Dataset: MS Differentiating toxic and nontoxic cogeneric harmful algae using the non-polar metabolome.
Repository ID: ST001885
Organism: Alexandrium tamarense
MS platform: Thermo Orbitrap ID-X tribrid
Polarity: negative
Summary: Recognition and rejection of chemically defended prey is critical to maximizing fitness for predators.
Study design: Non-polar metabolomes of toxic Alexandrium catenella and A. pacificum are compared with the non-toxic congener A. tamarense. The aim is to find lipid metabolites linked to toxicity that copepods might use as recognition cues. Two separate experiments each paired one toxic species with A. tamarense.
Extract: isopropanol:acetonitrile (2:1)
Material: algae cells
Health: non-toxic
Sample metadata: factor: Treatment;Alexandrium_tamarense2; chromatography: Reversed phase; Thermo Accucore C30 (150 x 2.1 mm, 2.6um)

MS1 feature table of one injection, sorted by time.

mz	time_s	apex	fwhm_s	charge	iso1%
534.229	64	1.4e5	8	-	-
1167.657	64	1.4e5	7	-	-
505.214	64	1.3e5	12	-	-
1115.715	64	1.3e5	6	-	-
283.138	64	1.3e5	11	-	-
723.326	64	1.2e5	6	-	-
353.233	65	3.7e5	14	-	-
645.309	65	3.5e5	10	1	44
655.338	65	3.2e5	5	1	29
652.319	65	3.0e5	10	1	31
409.260	65	1.5e5	13	-	-
351.217	65	1.3e5	14	-	-
525.308	65	1.3e5	15	-	-
493.318	65	4.1e5	9	1	32
769.316	65	2.2e5	6	1	37
766.297	65	2.0e5	6	1	48
515.243	65	1.7e5	18	-	-
644.287	65	1.2e5	9	-	-
469.281	66	2.4e5	18	-	-
337.238	66	2.2e5	9	-	-
483.297	66	1.6e5	31	-	-
679.278	66	1.2e5	10	-	-
467.266	66	1.2e5	16	-	-
293.176	66	3.7e5	9	1	21
219.103	67	2.2e5	7	-	-
385.259	68	3.0e5	21	1	27
843.467	68	1.5e5	5	-	-
807.490	68	1.3e5	9	-	-
367.249	68	5.2e5	16	1	25
269.130	68	2.8e5	6	-	-
427.270	68	2.5e5	28	-	-
421.155	68	1.8e5	9	-	-
309.153	68	1.6e5	7	-	-
512.961	68	1.4e5	7	-	-
427.234	69	3.2e5	23	-	-
1127.724	69	1.5e5	9	1	67
299.223	70	2.8e5	13	-	-
439.270	70	2.3e5	25	-	-
719.340	70	1.2e5	5	-	-
297.207	71	5.2e5	18	1	20
499.172	71	4.5e5	8	1	34
453.286	71	1.7e5	34	-	-
1123.650	71	1.4e5	7	1	73
172.830	71	2.4e5	23	-	-
170.833	72	4.7e5	24	-	-
168.836	72	3.1e5	24	-	-
677.281	72	2.2e5	11	-	-
289.181	72	2.0e5	17	1	25
441.286	73	3.0e5	32	-	-
687.310	73	2.5e5	6	1	33
801.288	73	2.3e5	7	1	35
423.275	73	1.4e5	27	-	-
684.342	74	1.5e5	9	-	-
477.175	74	1.4e5	9	-	-
255.197	75	2.7e5	9	1	19
329.233	75	1.9e5	14	-	-
357.207	75	1.3e5	12	-	-
399.275	76	3.7e5	25	1	25
471.297	76	1.8e5	33	1	31
673.344	76	1.8e5	6	-	-
527.324	76	1.3e5	34	-	-
397.260	77	3.6e5	32	-	-
502.339	77	1.8e5	8	1	35
437.255	77	1.2e5	14	-	-
355.249	78	5.7e5	19	1	25
293.140	78	5.2e5	9	-	-
1279.628	78	1.3e5	5	1	64
208.098	78	5.5e5	7	1	15
562.956	78	5.0e5	6	1	12
413.291	79	2.5e5	29	1	27
709.321	79	2.1e5	9	1	50
323.223	80	3.0e5	11	1	21
415.270	80	2.8e5	13	1	35
787.337	80	2.1e5	8	1	51
673.344	80	1.8e5	4	1	39
311.223	80	7.7e5	15	-	-
455.302	80	2.9e5	31	-	-
381.264	81	4.1e5	20	1	29
343.249	81	3.8e5	8	1	23
554.333	81	1.7e5	7	1	37
497.313	82	2.1e5	24	1	35
511.329	82	2.0e5	33	-	-
481.318	82	1.7e5	40	-	-
541.339	82	1.6e5	29	1	31
341.004	82	1.6e5	59	-	-
312.226	82	1.4e5	17	-	-
553.340	82	1.2e5	38	-	-
545.254	83	4.5e5	8	1	37
269.213	83	1.3e5	10	-	-
623.268	83	4.2e5	8	-	-
529.339	83	1.2e5	20	-	-
527.254	84	4.6e5	9	1	26
833.403	84	4.2e5	8	1	35
467.302	84	1.4e5	32	-	-
369.264	85	5.9e5	22	1	26
536.345	85	3.1e5	9	1	26
499.329	85	2.0e5	35	-	-
337.238	85	1.9e5	10	-	-
461.276	85	1.7e5	8	-	-
1127.723	85	1.6e5	5	1	75
